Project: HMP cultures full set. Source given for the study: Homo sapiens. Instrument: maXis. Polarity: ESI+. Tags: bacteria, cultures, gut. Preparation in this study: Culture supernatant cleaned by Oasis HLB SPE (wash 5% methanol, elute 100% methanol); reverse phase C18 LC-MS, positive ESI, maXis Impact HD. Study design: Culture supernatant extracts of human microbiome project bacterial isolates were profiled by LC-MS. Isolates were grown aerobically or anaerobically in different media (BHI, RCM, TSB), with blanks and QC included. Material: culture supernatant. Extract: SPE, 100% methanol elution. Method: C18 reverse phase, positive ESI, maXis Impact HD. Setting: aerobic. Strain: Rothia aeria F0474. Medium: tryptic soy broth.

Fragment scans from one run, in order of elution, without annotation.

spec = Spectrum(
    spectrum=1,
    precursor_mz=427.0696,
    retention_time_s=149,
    peaks=[(86.044, 118), (116.005, 58), (128.035, 23), (169.043, 79), (183.052, 55), (185.065, 105), (195.008, 32), (197.024, 47), (199.039, 35), (211.032, 135), (213.011, 18), (213.047, 58), (215.025, 999), (216.028, 98), (229.033, 21), (272.018, 21), (310.052, 121), (311.053, 23), (312.029, 35), (328.052, 27), (425.056, 108), (427.066, 21)]
)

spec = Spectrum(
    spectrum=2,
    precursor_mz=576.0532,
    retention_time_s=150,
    peaks=[(86.045, 39), (110.008, 454), (116.005, 148), (137.990, 51), (178.039, 392), (179.042, 39), (183.052, 310), (184.055, 38), (206.019, 44), (211.033, 329), (212.036, 41), (223.038, 480), (224.040, 49), (229.036, 76), (251.019, 600), (252.022, 86), (326.039, 622), (327.041, 100), (439.065, 39), (461.050, 237), (462.051, 49), (576.053, 999)]
)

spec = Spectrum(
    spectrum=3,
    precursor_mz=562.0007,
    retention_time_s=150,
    peaks=[(86.044, 10), (103.993, 113), (130.014, 102), (140.989, 34), (157.012, 34), (158.990, 11), (166.992, 13), (175.014, 73), (183.052, 11), (184.993, 109), (185.997, 13), (202.995, 76), (229.035, 999), (230.038, 112), (231.037, 13), (315.969, 90), (316.972, 16), (333.970, 20), (360.009, 143), (361.011, 26), (430.973, 11), (561.999, 41)]
)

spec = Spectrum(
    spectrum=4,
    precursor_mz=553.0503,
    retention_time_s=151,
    peaks=[(86.045, 68), (87.003, 45), (125.001, 42), (166.992, 81), (183.052, 87), (184.011, 48), (194.974, 44), (211.034, 91), (211.992, 158), (229.035, 353), (229.994, 71), (230.036, 37), (239.014, 66), (244.002, 60), (266.995, 28), (308.986, 120), (325.020, 184), (326.007, 55), (343.021, 113), (440.024, 178), (441.027, 39), (553.050, 999)]
)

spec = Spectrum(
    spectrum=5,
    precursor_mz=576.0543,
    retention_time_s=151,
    peaks=[(86.045, 60), (110.009, 418), (116.006, 99), (178.039, 335), (179.043, 47), (183.052, 338), (184.056, 50), (211.034, 363), (212.035, 40), (223.039, 486), (224.041, 54), (229.035, 90), (244.004, 51), (251.020, 597), (252.022, 61), (326.040, 639), (327.044, 106), (439.066, 60), (461.051, 217), (462.054, 54), (574.007, 90), (576.054, 999)]
)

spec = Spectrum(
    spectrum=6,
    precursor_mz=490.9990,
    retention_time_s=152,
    peaks=[(83.995, 35), (86.046, 42), (101.998, 37), (118.021, 47), (120.014, 472), (136.002, 40), (183.016, 97), (199.004, 238), (217.021, 270), (226.986, 156), (227.985, 38), (228.999, 232), (245.001, 328), (246.005, 53), (247.000, 64), (263.004, 37), (344.006, 648), (345.009, 106), (373.981, 205), (374.982, 46), (391.983, 64), (491.000, 999)]
)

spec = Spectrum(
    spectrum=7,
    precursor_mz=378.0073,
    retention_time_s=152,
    peaks=[(86.045, 999), (116.006, 77), (120.012, 153), (129.978, 101), (132.029, 94), (139.012, 101), (146.998, 105), (156.977, 207), (166.994, 245), (173.037, 193), (174.978, 151), (183.054, 166), (184.013, 167), (201.017, 103), (202.960, 151), (211.034, 73), (211.992, 686), (229.036, 688), (244.002, 168), (263.004, 278), (308.988, 143), (315.991, 133)]
)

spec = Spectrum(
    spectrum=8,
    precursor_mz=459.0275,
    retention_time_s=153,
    peaks=[(86.046, 15), (98.004, 69), (120.014, 18), (125.985, 63), (141.062, 11), (165.999, 15), (169.045, 391), (170.047, 27), (195.009, 14), (197.026, 668), (198.029, 56), (215.027, 10), (229.037, 16), (263.005, 476), (264.006, 61), (294.032, 22), (360.009, 999), (361.011, 184), (362.015, 20), (459.028, 313)]
)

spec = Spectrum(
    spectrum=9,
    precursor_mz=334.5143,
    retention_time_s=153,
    peaks=[(86.045, 436), (87.004, 39), (87.987, 82), (125.002, 93), (132.030, 37), (141.027, 145), (156.019, 192), (166.993, 228), (183.016, 55), (183.054, 48), (184.011, 161), (194.974, 92), (201.019, 999), (202.023, 106), (211.993, 502), (212.995, 53), (229.003, 70), (229.037, 486), (230.039, 40), (239.017, 56), (308.990, 86), (326.005, 82)]
)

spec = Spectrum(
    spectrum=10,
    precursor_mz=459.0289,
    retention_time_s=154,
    peaks=[(86.046, 14), (98.004, 72), (116.006, 15), (120.013, 22), (125.986, 81), (141.063, 14), (165.998, 21), (169.045, 362), (170.046, 27), (195.014, 16), (197.026, 631), (198.029, 67), (229.037, 20), (263.005, 566), (264.008, 67), (294.033, 27), (360.010, 999), (361.012, 196), (362.014, 26), (459.029, 308)]
)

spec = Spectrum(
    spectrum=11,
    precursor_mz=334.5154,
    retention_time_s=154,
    peaks=[(86.045, 333), (87.049, 43), (87.988, 45), (125.003, 56), (132.031, 40), (141.027, 68), (143.041, 37), (156.019, 109), (166.002, 34), (166.994, 114), (183.053, 38), (184.012, 152), (194.975, 65), (201.020, 999), (202.021, 71), (211.994, 432), (212.997, 58), (229.001, 69), (229.038, 422), (230.039, 56), (308.991, 65), (326.005, 58)]
)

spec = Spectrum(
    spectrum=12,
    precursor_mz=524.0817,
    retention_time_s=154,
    peaks=[(86.046, 141), (116.007, 276), (169.045, 804), (170.048, 61), (173.039, 42), (183.053, 31), (185.069, 216), (197.027, 999), (198.029, 100), (211.036, 42), (213.050, 232), (215.030, 166), (310.056, 379), (311.059, 54), (312.035, 975), (313.038, 161), (381.094, 113), (382.097, 30), (409.076, 310), (410.079, 59), (425.062, 47), (524.082, 85)]
)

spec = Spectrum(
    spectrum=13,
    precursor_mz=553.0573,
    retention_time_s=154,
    peaks=[(86.046, 52), (98.004, 12), (125.987, 15), (141.026, 23), (155.036, 55), (183.018, 27), (183.053, 15), (200.037, 116), (201.038, 12), (228.019, 42), (229.038, 303), (230.041, 40), (244.006, 12), (325.023, 40), (326.044, 999), (327.046, 157), (328.047, 20), (553.057, 38)]
)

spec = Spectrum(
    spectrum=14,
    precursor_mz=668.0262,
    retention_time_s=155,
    peaks=[(86.045, 50), (125.002, 33), (166.995, 128), (183.054, 57), (184.013, 127), (194.976, 66), (201.019, 119), (211.036, 38), (211.995, 399), (212.999, 40), (229.038, 624), (230.040, 76), (239.017, 47), (266.999, 34), (308.988, 132), (326.005, 55), (326.042, 64), (343.025, 31), (440.030, 999), (441.030, 232), (651.008, 58), (668.025, 110)]
)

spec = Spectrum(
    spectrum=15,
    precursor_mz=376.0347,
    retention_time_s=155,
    peaks=[(86.046, 67), (98.005, 18), (102.996, 21), (116.007, 19), (120.015, 312), (121.018, 25), (132.030, 14), (171.062, 16), (183.055, 24), (185.068, 51), (199.039, 11), (211.034, 16), (213.052, 27), (217.023, 181), (218.025, 22), (229.038, 999), (230.041, 112), (244.006, 40), (245.004, 200), (246.005, 13), (263.006, 41), (376.035, 353)]
)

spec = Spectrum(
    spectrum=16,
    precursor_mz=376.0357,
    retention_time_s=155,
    peaks=[(86.046, 72), (102.996, 18), (116.008, 22), (120.015, 376), (121.019, 39), (132.030, 20), (146.997, 13), (183.055, 41), (185.068, 20), (199.042, 13), (211.037, 22), (213.052, 17), (217.024, 178), (218.025, 24), (229.039, 999), (230.041, 75), (244.007, 37), (245.005, 182), (246.008, 20), (263.007, 102), (264.010, 19), (376.034, 350)]
)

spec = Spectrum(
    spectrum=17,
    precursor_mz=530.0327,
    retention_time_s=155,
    peaks=[(86.046, 20), (120.015, 173), (127.018, 143), (155.000, 199), (183.055, 21), (201.023, 19), (215.030, 58), (217.023, 117), (218.025, 20), (229.039, 397), (230.041, 51), (245.005, 149), (263.005, 38), (286.032, 216), (287.036, 34), (302.000, 39), (360.013, 23), (383.038, 281), (384.040, 59), (393.017, 27), (512.032, 42), (530.032, 999)]
)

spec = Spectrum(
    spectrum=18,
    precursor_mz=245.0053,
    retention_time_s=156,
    peaks=[(91.001, 11), (98.004, 116), (99.007, 15), (102.995, 22), (111.963, 9), (120.016, 558), (121.019, 27), (125.001, 9), (126.012, 20), (130.979, 11), (136.996, 17), (148.001, 17), (152.984, 53), (153.993, 406), (154.992, 19), (170.008, 7), (172.023, 31), (173.028, 11), (189.042, 10), (217.025, 69), (218.030, 8), (245.006, 999)]
)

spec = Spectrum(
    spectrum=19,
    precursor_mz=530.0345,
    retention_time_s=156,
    peaks=[(86.047, 31), (120.016, 217), (127.019, 147), (155.000, 245), (156.003, 22), (183.056, 26), (217.024, 128), (218.027, 21), (229.039, 405), (230.041, 51), (245.005, 147), (246.007, 21), (269.017, 22), (286.033, 233), (287.035, 27), (301.999, 48), (360.012, 23), (383.039, 280), (384.043, 63), (393.018, 23), (512.032, 44), (530.034, 999)]
)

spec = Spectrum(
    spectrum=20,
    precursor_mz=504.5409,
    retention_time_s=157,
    peaks=[(83.995, 24), (86.047, 54), (101.014, 47), (115.024, 51), (132.990, 51), (136.003, 31), (169.048, 43), (197.029, 80), (198.024, 70), (212.979, 110), (214.048, 26), (215.032, 37), (226.005, 193), (227.008, 29), (229.998, 999), (231.001, 96), (242.029, 19), (325.025, 56), (339.034, 78), (438.055, 38), (468.016, 81), (469.016, 19)]
)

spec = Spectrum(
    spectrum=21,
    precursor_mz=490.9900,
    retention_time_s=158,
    peaks=[(103.995, 279), (116.008, 197), (120.016, 552), (121.018, 35), (173.021, 32), (181.004, 71), (201.004, 238), (217.024, 157), (228.986, 372), (229.040, 138), (229.988, 40), (245.007, 241), (246.010, 32), (263.008, 505), (264.010, 73), (357.982, 52), (360.014, 349), (361.016, 61), (375.983, 864), (376.986, 183), (377.980, 49), (490.989, 999)]
)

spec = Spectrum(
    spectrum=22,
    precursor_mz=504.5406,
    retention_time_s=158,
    peaks=[(83.995, 32), (86.046, 54), (101.014, 32), (115.025, 39), (116.007, 27), (132.991, 38), (169.046, 46), (197.028, 61), (198.024, 52), (212.980, 104), (214.046, 23), (215.030, 31), (226.005, 145), (229.040, 43), (229.998, 999), (230.999, 114), (243.014, 29), (325.025, 44), (329.018, 23), (339.034, 71), (438.056, 36), (468.015, 77)]
)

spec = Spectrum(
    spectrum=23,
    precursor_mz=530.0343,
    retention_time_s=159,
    peaks=[(86.046, 20), (120.016, 193), (121.018, 17), (127.018, 140), (155.001, 196), (156.004, 22), (183.055, 17), (215.029, 24), (217.024, 101), (229.039, 370), (230.042, 49), (245.005, 128), (246.008, 20), (286.033, 200), (287.037, 34), (301.999, 53), (383.039, 293), (384.042, 56), (393.018, 30), (399.005, 17), (512.034, 43), (530.035, 999)]
)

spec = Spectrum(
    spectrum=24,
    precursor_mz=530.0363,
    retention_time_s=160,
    peaks=[(86.047, 44), (120.016, 192), (127.019, 195), (155.001, 292), (183.056, 32), (186.029, 68), (214.012, 27), (217.024, 112), (219.023, 42), (229.040, 625), (230.043, 73), (245.006, 128), (283.986, 41), (286.034, 248), (287.038, 38), (302.000, 72), (376.040, 27), (383.040, 300), (384.043, 53), (393.021, 28), (512.036, 56), (530.036, 999)]
)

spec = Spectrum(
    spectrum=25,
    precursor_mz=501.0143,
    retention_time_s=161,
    peaks=[(86.046, 37), (116.009, 30), (120.017, 84), (127.020, 38), (132.991, 56), (136.005, 123), (155.002, 99), (183.058, 53), (204.036, 33), (212.981, 131), (217.027, 70), (229.042, 23), (230.000, 999), (231.003, 95), (233.012, 50), (245.007, 43), (260.996, 57), (337.059, 102), (338.060, 26), (365.040, 95), (407.992, 24), (476.024, 23)]
)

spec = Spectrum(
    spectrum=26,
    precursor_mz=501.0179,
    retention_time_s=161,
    peaks=[(86.048, 50), (116.010, 94), (120.018, 106), (127.019, 34), (132.993, 52), (136.005, 170), (155.003, 132), (183.057, 59), (204.038, 24), (212.981, 94), (217.027, 71), (229.043, 66), (230.001, 999), (231.003, 109), (233.016, 75), (245.010, 54), (252.012, 40), (260.997, 52), (337.062, 101), (365.044, 117), (366.044, 25), (407.999, 32)]
)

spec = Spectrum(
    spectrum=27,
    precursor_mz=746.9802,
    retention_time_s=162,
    peaks=[(86.047, 35), (127.022, 27), (129.034, 33), (147.039, 59), (155.004, 40), (183.060, 31), (217.025, 36), (226.043, 42), (229.043, 90), (231.950, 100), (244.010, 39), (244.047, 221), (245.005, 25), (245.048, 36), (259.933, 30), (263.011, 36), (326.050, 44), (356.940, 42), (428.014, 30), (744.038, 29), (745.026, 27), (746.979, 999)]
)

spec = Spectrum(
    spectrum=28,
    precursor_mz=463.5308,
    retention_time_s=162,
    peaks=[(83.997, 150), (86.047, 161), (110.011, 79), (116.009, 191), (118.025, 69), (120.017, 200), (167.032, 49), (169.050, 177), (183.057, 58), (195.016, 57), (197.031, 189), (208.992, 55), (217.027, 172), (226.993, 77), (229.042, 96), (244.994, 999), (245.995, 120), (342.021, 92), (354.993, 49), (358.045, 52), (441.043, 60), (455.045, 114)]
)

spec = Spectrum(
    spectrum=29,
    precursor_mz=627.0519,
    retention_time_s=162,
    peaks=[(116.010, 85), (120.018, 76), (127.021, 129), (155.003, 253), (183.060, 114), (211.042, 28), (217.027, 144), (229.044, 371), (230.003, 28), (230.047, 46), (245.010, 63), (286.038, 123), (302.007, 27), (326.051, 45), (337.064, 37), (342.076, 57), (360.020, 51), (383.047, 427), (384.048, 74), (399.015, 30), (512.044, 57), (627.052, 999)]
)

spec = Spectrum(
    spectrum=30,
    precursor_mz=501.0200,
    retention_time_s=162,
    peaks=[(86.048, 182), (116.010, 498), (120.019, 244), (129.998, 152), (136.006, 427), (145.986, 103), (155.003, 127), (156.002, 147), (183.001, 714), (183.985, 563), (187.978, 106), (212.981, 117), (228.987, 999), (229.042, 151), (230.000, 930), (230.986, 285), (233.014, 152), (245.011, 95), (260.999, 87), (283.010, 112), (337.061, 110), (365.046, 112)]
)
